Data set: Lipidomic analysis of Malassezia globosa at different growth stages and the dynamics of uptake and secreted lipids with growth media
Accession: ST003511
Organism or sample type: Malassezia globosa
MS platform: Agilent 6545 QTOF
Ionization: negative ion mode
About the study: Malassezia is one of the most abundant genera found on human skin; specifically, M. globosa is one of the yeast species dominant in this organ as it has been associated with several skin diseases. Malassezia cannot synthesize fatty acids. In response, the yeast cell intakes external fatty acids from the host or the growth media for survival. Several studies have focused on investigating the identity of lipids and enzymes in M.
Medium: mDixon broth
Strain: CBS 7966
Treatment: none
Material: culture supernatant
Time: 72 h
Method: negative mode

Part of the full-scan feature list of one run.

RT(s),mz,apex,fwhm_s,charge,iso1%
768,168.836,1.3e3,2,-,-
769,501.306,1.0e3,2,-,-
769,109.041,1.0e3,4,-,-
769,202.998,1.1e3,4,-,-
769,230.014,1.1e3,7,-,-
769,148.007,1.0e3,5,-,-
771,247.061,1.4e3,7,-,-
772,255.234,9.9e2,2,-,-
773,174.024,1.7e3,2,-,-
773,186.956,9.8e2,4,-,-
773,159.022,1.1e3,6,-,-
773,245.028,1.1e3,2,-,-
774,231.012,1.1e3,3,-,-
774,718.529,9.9e2,3,-,-
774,139.007,1.2e3,4,-,-
775,723.520,1.5e3,4,1,55
775,699.541,1.3e3,5,1,45
775,1312.071,1.0e3,4,1,73
775,221.008,9.5e2,5,-,-
775,513.329,1.5e3,5,-,-
776,558.331,1.3e3,3,-,-
777,335.013,1.2e3,4,-,-
777,176.020,1.2e3,2,-,-
777,262.038,9.6e2,14,-,-
778,250.021,1.4e3,2,-,-
778,221.024,1.1e3,13,-,-
778,102.005,9.4e2,6,-,-
779,160.009,1.3e3,4,-,-
779,128.999,1.5e3,7,-,-
779,128.002,1.3e3,2,-,-
781,219.028,1.2e3,4,-,-
781,119.025,9.9e2,11,-,-
782,218.031,1.6e3,11,-,-
782,532.321,9.8e2,10,-,-
783,159.021,9.5e2,3,-,-
783,460.315,1.1e3,17,-,-
783,629.517,2.0e3,5,1,54
784,220.028,1.3e3,3,-,-
785,177.016,1.3e3,5,-,-
785,160.008,1.2e3,1,-,-
786,175.021,1.7e3,4,-,-
786,235.023,1.6e3,8,-,-
786,231.012,1.3e3,11,-,-
786,173.011,1.2e3,3,-,-
787,103.002,2.5e3,2,-,-
787,217.035,9.5e2,11,-,-
791,116.928,1.0e3,8,-,-
791,186.007,2.1e3,6,-,-
792,191.016,1.6e3,8,-,-
793,116.025,1.1e3,6,-,-
793,284.270,1.0e3,6,-,-
794,189.022,9.6e2,15,-,-
794,1004.233,9.5e2,5,-,-
795,1008.228,1.1e3,5,1,55
795,206.016,1.0e3,8,-,-
795,1005.229,2.3e3,5,1,90
795,529.322,1.1e3,13,-,-
796,471.382,1.0e3,4,-,-
797,473.402,1.5e3,6,1,49
797,105.017,1.6e3,6,-,-
797,218.052,9.5e2,3,-,-
799,960.240,1.4e3,5,1,69
801,959.240,1.2e3,6,-,-
801,239.060,1.0e3,5,-,-
802,160.008,1.2e3,5,-,-
802,109.041,1.0e3,4,-,-
802,161.005,1.4e3,3,-,-
802,177.001,1.3e3,4,-,-
802,165.041,1.1e3,6,-,-
802,231.015,9.3e2,5,-,-
802,1094.244,9.2e2,6,1,85
802,313.079,1.1e3,2,-,-
803,107.025,1.1e3,3,-,-
803,263.035,1.0e3,5,-,-
804,143.901,2.0e3,8,-,-
804,202.998,1.5e3,2,-,-
804,220.012,1.0e3,5,-,-
805,221.025,1.2e3,12,-,-
805,206.016,1.1e3,5,-,-
805,218.928,1.5e3,7,-,-
805,193.012,9.7e2,32,-,-
806,275.019,1.0e3,4,-,-
807,104.001,1.4e3,5,-,-
807,219.050,1.2e3,1,-,-
808,128.999,1.5e3,7,-,-
808,221.009,1.1e3,3,-,-
811,221.009,9.4e2,8,-,-
813,233.030,1.3e3,5,-,-
814,206.014,1.2e3,3,-,-
815,159.021,1.1e3,7,-,-
816,275.019,9.6e2,6,-,-
816,146.012,2.0e3,14,-,-
817,102.005,9.6e2,3,-,-
819,231.013,1.2e3,13,-,-
819,529.322,9.4e2,6,-,-
819,136.863,1.3e3,3,-,-
819,293.179,2.2e3,1,-,-
820,247.023,1.8e3,3,-,-
820,221.024,1.2e3,4,-,-
820,193.012,1.0e3,4,-,-
822,219.011,1.0e3,10,-,-
823,558.333,1.1e3,12,-,-
823,202.999,9.5e2,10,-,-
824,230.014,1.1e3,2,-,-
824,278.032,9.4e2,3,-,-
825,156.014,1.4e3,5,-,-
825,123.902,1.8e3,6,-,-
825,560.329,1.0e3,4,-,-
825,176.020,1.0e3,4,-,-
827,916.214,1.0e3,6,-,-
827,583.515,9.3e2,3,-,-
828,231.013,1.2e3,4,-,-
828,582.513,1.5e3,5,-,-
828,915.215,1.0e3,4,-,-
829,177.001,1.5e3,3,-,-
829,263.035,1.0e3,3,-,-
829,159.022,9.6e2,11,-,-
830,147.009,2.4e3,11,-,-
830,218.929,1.8e3,14,-,-
830,175.874,9.7e2,6,-,-
830,182.988,1.2e3,6,-,-
831,629.517,1.1e3,2,-,-
832,231.011,1.1e3,8,-,-
833,1095.857,1.5e3,6,-,-
834,1008.903,1.2e3,5,-,-
835,190.020,1.8e3,4,-,-
835,1007.900,1.4e3,6,-,-
835,220.027,9.8e2,13,-,-
836,174.024,1.9e3,6,-,-
838,219.029,1.4e3,15,-,-
838,139.007,1.2e3,4,-,-
838,255.234,9.6e2,13,-,-
838,173.010,1.2e3,8,-,-
839,116.026,1.1e3,2,-,-
839,230.015,1.1e3,10,-,-
839,102.005,1.0e3,8,-,-
840,116.928,1.2e3,11,-,-
840,233.029,1.1e3,5,-,-
840,104.021,9.5e2,8,-,-
840,429.302,9.3e2,1,-,-
840,265.149,9.2e2,18,-,-
841,125.900,1.2e3,5,-,-
842,155.017,9.3e2,4,-,-
842,471.383,9.6e2,8,-,-
842,207.010,1.3e3,10,-,-
844,217.034,1.1e3,2,-,-
845,134.865,2.0e3,2,-,-
846,529.322,1.0e3,3,-,-
847,1176.783,9.3e2,4,-,-
847,129.021,1.9e3,3,-,-
848,231.013,1.4e3,8,-,-
848,163.005,9.9e2,1,-,-
848,192.014,1.1e3,13,-,-
849,202.998,1.1e3,8,-,-
849,185.009,1.0e3,2,-,-
849,160.009,9.4e2,7,-,-
849,608.464,1.3e3,7,-,-
851,128.999,1.5e3,11,-,-
851,721.455,9.3e2,4,-,-
852,159.022,9.9e2,5,-,-
852,262.039,9.7e2,20,-,-
853,132.923,1.7e3,8,-,-
855,104.001,1.4e3,3,-,-
856,192.015,9.7e2,2,-,-
856,220.027,1.5e3,4,-,-
856,170.833,1.5e3,12,-,-
857,112.007,1.3e3,6,-,-
858,1027.870,1.2e3,7,-,-
858,159.022,1.0e3,8,-,-
858,132.013,2.0e3,19,-,-
859,221.025,1.0e3,7,-,-
859,107.025,1.0e3,3,-,-
859,219.027,1.0e3,4,-,-
859,174.828,9.4e2,8,-,-
860,219.049,1.4e3,4,-,-
860,160.009,1.1e3,7,-,-
860,230.014,1.0e3,14,-,-
860,219.010,1.2e3,4,-,-
861,158.037,1.0e3,6,-,-
861,246.027,1.2e3,5,-,-
862,561.327,1.0e3,7,-,-
863,109.041,1.0e3,4,-,-
864,193.012,9.4e2,29,-,-
864,173.011,1.2e3,3,-,-
864,129.003,1.0e3,12,-,-
865,417.324,1.8e3,9,-,-
866,160.008,1.0e3,10,-,-
866,415.323,1.0e3,12,-,-
867,123.902,1.5e3,4,-,-
867,429.304,9.5e2,33,-,-
871,532.321,1.1e3,21,1,39
872,128.999,1.2e3,8,-,-
873,132.923,1.7e3,3,-,-
873,220.027,1.2e3,4,-,-
873,462.315,1.0e3,6,-,-
874,1078.248,9.5e2,5,-,-
874,202.998,9.8e2,5,-,-
874,239.060,1.5e3,4,-,-
875,1167.263,1.3e3,5,1,79
875,223.028,1.1e3,3,-,-
